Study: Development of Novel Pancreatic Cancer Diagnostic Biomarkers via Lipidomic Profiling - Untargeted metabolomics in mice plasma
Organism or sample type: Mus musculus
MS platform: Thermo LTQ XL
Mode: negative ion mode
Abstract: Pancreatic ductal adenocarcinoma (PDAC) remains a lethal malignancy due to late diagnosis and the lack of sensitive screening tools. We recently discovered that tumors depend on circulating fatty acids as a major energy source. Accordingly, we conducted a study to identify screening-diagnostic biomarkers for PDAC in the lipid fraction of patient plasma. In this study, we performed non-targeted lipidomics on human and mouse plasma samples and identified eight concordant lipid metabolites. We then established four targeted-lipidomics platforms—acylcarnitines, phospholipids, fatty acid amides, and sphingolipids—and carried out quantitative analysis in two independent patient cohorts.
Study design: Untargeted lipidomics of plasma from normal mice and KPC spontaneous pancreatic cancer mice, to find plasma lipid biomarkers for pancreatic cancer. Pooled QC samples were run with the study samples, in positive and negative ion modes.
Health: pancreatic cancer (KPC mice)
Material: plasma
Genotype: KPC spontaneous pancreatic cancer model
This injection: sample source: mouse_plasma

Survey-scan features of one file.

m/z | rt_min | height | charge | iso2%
684.6 | 9.66 | 1.0e5 | 1 | -
854.7 | 9.67 | 1.2e5 | 1 | -
115.3 | 9.69 | 6.0e4 | - | -
146.0 | 9.69 | 4.9e4 | - | -
77.2 | 9.69 | 4.7e4 | - | -
710.6 | 9.70 | 9.8e4 | 1 | -
187.1 | 9.73 | 3.0e4 | - | -
111.0 | 9.79 | 3.2e4 | - | -
299.3 | 9.83 | 5.0e4 | - | -
115.3 | 9.84 | 5.8e4 | - | -
285.2 | 9.84 | 4.7e4 | - | -
257.2 | 9.87 | 5.2e4 | - | -
313.3 | 9.87 | 4.5e4 | - | -
243.2 | 9.87 | 4.2e4 | - | -
187.1 | 9.87 | 3.8e4 | - | -
201.1 | 9.87 | 3.5e4 | - | -
571.5 | 9.91 | 1.5e5 | 1 | -
139.0 | 9.91 | 7.2e4 | - | -
229.2 | 9.91 | 5.0e4 | - | -
271.2 | 9.91 | 4.7e4 | - | -
327.3 | 9.91 | 3.8e4 | - | -
384.9 | 10.05 | 2.9e4 | - | -
113.0 | 10.11 | 4.3e5 | - | -
249.0 | 10.11 | 1.7e5 | - | -
181.0 | 10.11 | 9.4e4 | - | -
316.9 | 10.11 | 9.1e4 | - | -
155.0 | 10.11 | 5.7e4 | - | -
103.0 | 10.11 | 3.4e4 | - | -
229.1 | 10.11 | 3.4e4 | - | -
238.9 | 10.11 | 2.5e4 | - | -
229.1 | 10.21 | 3.8e4 | - | -
215.1 | 10.21 | 2.7e4 | - | -
138.0 | 10.25 | 1.9e4 | - | -
187.1 | 10.31 | 3.9e4 | - | -
857.7 | 10.35 | 1.1e5 | 1 | -
831.7 | 10.35 | 2.3e4 | - | -
115.3 | 10.35 | 2.1e4 | - | -
106.1 | 10.35 | 1.8e4 | - | -
842.7 | 10.43 | 2.9e4 | - | -
698.6 | 10.48 | 6.6e4 | 1 | -
641.6 | 10.54 | 6.0e4 | - | -
115.3 | 10.54 | 4.6e4 | - | -
243.2 | 10.54 | 4.0e4 | - | -
187.1 | 10.54 | 3.7e4 | - | -
327.3 | 10.54 | 3.1e4 | - | -
257.2 | 10.55 | 4.2e4 | - | -
229.1 | 10.55 | 4.1e4 | - | -
271.2 | 10.55 | 3.4e4 | - | -
201.1 | 10.55 | 3.4e4 | - | -
313.3 | 10.55 | 3.0e4 | - | -
666.6 | 10.69 | 9.6e4 | 1 | -
692.6 | 10.70 | 2.0e5 | 1 | -
682.6 | 10.70 | 4.1e4 | - | -
229.1 | 10.98 | 3.2e4 | - | -
145.9 | 10.99 | 2.8e4 | - | -
306.9 | 11.04 | 2.8e4 | - | -
299.3 | 11.15 | 4.7e4 | - | -
285.2 | 11.15 | 4.4e4 | - | -
271.2 | 11.15 | 4.2e4 | - | -
229.2 | 11.15 | 4.1e4 | - | -
313.3 | 11.15 | 3.4e4 | - | -
327.3 | 11.15 | 3.3e4 | - | -
238.9 | 11.16 | 3.6e4 | - | -
145.9 | 11.17 | 3.7e4 | - | -
201.1 | 11.30 | 2.6e4 | - | -
856.7 | 11.36 | 3.2e4 | - | -
712.6 | 11.39 | 7.1e4 | 1 | -
327.3 | 11.53 | 2.5e4 | - | -
201.1 | 11.53 | 2.5e4 | - | -
680.6 | 11.64 | 9.2e4 | 1 | -
145.9 | 11.64 | 3.0e4 | - | -
599.5 | 11.72 | 2.6e5 | 1 | -
306.9 | 11.72 | 3.9e4 | - | -
257.2 | 11.86 | 3.2e4 | - | -
187.1 | 11.89 | 3.3e4 | - | -
138.0 | 11.98 | 2.4e4 | - | -
175.0 | 12.05 | 3.9e4 | - | -
243.2 | 12.05 | 2.6e4 | - | -
157.0 | 12.10 | 7.3e4 | - | -
138.0 | 12.10 | 3.3e4 | - | -
187.1 | 12.21 | 2.4e4 | - | -
115.3 | 12.22 | 3.5e4 | - | -
173.0 | 12.38 | 1.6e5 | - | -
187.0 | 12.38 | 4.4e4 | - | -
111.0 | 12.38 | 4.3e4 | - | -
229.1 | 12.38 | 3.1e4 | - | -
138.0 | 12.38 | 3.0e4 | - | -
243.2 | 12.38 | 2.8e4 | - | -
257.2 | 12.38 | 2.6e4 | - | -
201.1 | 12.38 | 2.6e4 | - | -
127.0 | 12.39 | 3.5e4 | - | -
241.1 | 12.39 | 2.3e4 | - | -
859.7 | 12.40 | 3.5e4 | - | -
613.5 | 12.40 | 3.0e4 | - | -
201.1 | 12.51 | 2.4e4 | - | -
285.2 | 12.55 | 2.6e4 | - | -
271.2 | 12.55 | 2.4e4 | - | -
694.6 | 12.76 | 1.5e5 | 1 | -
684.6 | 12.76 | 3.8e4 | - | -
115.3 | 12.84 | 3.3e4 | - | -
187.1 | 12.95 | 2.1e4 | - | -
243.2 | 13.00 | 2.5e4 | - | -
313.3 | 13.34 | 2.3e4 | - | -
299.3 | 13.54 | 3.0e4 | - | -
229.1 | 13.54 | 2.3e4 | - | -
187.0 | 13.54 | 2.2e4 | - | -
243.2 | 13.60 | 2.3e4 | - | -
327.3 | 13.61 | 2.2e4 | - | -
452.9 | 13.83 | 2.0e4 | - | -
229.1 | 13.88 | 2.4e4 | - | -
452.9 | 14.06 | 2.7e4 | - | -
243.2 | 14.06 | 2.6e4 | - | -
229.1 | 14.07 | 2.6e4 | - | -
187.0 | 14.07 | 2.2e4 | - | -
257.2 | 14.20 | 2.9e4 | - | -
173.1 | 14.21 | 2.8e4 | - | -
285.2 | 14.22 | 2.8e4 | - | -
627.6 | 14.23 | 1.3e5 | 1 | -
115.3 | 14.23 | 2.8e4 | - | -
146.0 | 14.23 | 2.5e4 | - | -
271.2 | 14.36 | 2.5e4 | - | -
313.3 | 14.36 | 2.2e4 | - | -
187.0 | 14.48 | 2.0e4 | - | -
229.1 | 14.50 | 2.2e4 | - | -
146.0 | 14.52 | 2.1e4 | - | -
299.3 | 14.64 | 2.8e4 | - | -
115.3 | 14.64 | 2.5e4 | - | -
313.3 | 14.85 | 2.3e4 | - | -
187.0 | 14.85 | 1.9e4 | - | -
173.1 | 14.87 | 3.1e4 | - | -
115.3 | 14.88 | 3.2e4 | - | -
229.1 | 14.99 | 2.5e4 | - | -
175.0 | 15.00 | 2.2e4 | - | -
452.9 | 15.08 | 2.8e4 | - | -
175.0 | 15.18 | 1.7e4 | - | -
313.3 | 15.21 | 2.3e4 | - | -
115.3 | 15.23 | 3.0e4 | - | -
271.2 | 15.23 | 2.6e4 | - | -
229.1 | 15.26 | 2.5e4 | - | -
115.3 | 15.44 | 2.9e4 | - | -
452.9 | 15.44 | 2.6e4 | - | -
299.3 | 15.88 | 2.4e4 | - | -
299.3 | 15.96 | 2.3e4 | - | -
115.3 | 16.04 | 2.5e4 | - | -
229.1 | 16.04 | 2.4e4 | - | -
243.0 | 16.17 | 3.2e4 | - | -
229.1 | 16.18 | 2.4e4 | - | -
187.0 | 16.28 | 2.2e4 | - | -
452.9 | 16.45 | 2.3e4 | - | -
229.1 | 16.48 | 3.0e4 | - | -
115.3 | 16.48 | 2.8e4 | - | -
243.2 | 16.48 | 2.6e4 | - | -
299.3 | 16.48 | 2.6e4 | - | -
173.1 | 16.63 | 3.0e4 | - | -
257.2 | 16.63 | 2.6e4 | - | -
187.0 | 16.73 | 2.2e4 | - | -
299.3 | 16.88 | 2.5e4 | - | -
139.0 | 17.02 | 1.4e5 | - | -
187.0 | 17.03 | 2.4e4 | - | -
97.0 | 17.18 | 3.6e4 | - | -
219.0 | 17.27 | 3.3e4 | - | -
229.0 | 17.27 | 2.8e4 | - | -
238.9 | 17.49 | 8.4e4 | - | -
316.9 | 17.52 | 7.0e5 | - | -
384.9 | 17.52 | 2.6e5 | - | -
129.0 | 17.52 | 1.1e5 | - | -
452.9 | 17.52 | 9.7e4 | - | -
306.9 | 17.52 | 6.3e4 | - | -
113.0 | 17.53 | 1.9e6 | - | -
249.0 | 17.53 | 1.1e6 | - | -
181.0 | 17.53 | 5.7e5 | - | -
155.0 | 17.53 | 3.6e5 | - | -
159.0 | 17.53 | 5.8e4 | - | -
227.0 | 17.62 | 2.3e5 | - | -
310.9 | 17.62 | 1.9e5 | - | -
378.9 | 17.62 | 1.4e5 | - | -
295.0 | 17.62 | 1.1e5 | - | -
103.0 | 17.62 | 7.6e4 | - | -
242.9 | 17.63 | 4.4e5 | - | -
159.0 | 17.63 | 3.8e5 | - | -
269.0 | 17.63 | 7.2e4 | - | -
175.0 | 17.71 | 1.4e6 | - | -
159.0 | 17.71 | 4.2e5 | 1 | -
189.0 | 17.71 | 2.3e5 | - | -
304.9 | 17.72 | 3.0e5 | - | -
161.0 | 17.72 | 2.5e5 | - | -
288.9 | 17.72 | 2.0e5 | - | -
145.0 | 17.72 | 6.6e4 | - | -
262.9 | 17.73 | 9.9e4 | - | -
147.0 | 17.73 | 6.2e4 | - | -
131.0 | 17.73 | 5.8e4 | - | -
164.9 | 17.77 | 9.5e4 | - | -
378.9 | 17.82 | 4.9e4 | - | -
139.0 | 17.85 | 6.1e4 | - | -
254.9 | 18.53 | 3.0e4 | - | -
378.9 | 19.11 | 3.0e4 | - | -
254.9 | 19.25 | 2.9e4 | - | -
238.9 | 19.64 | 2.9e4 | - | -
184.9 | 19.67 | 2.8e4 | - | -
254.9 | 19.71 | 2.5e4 | - | -
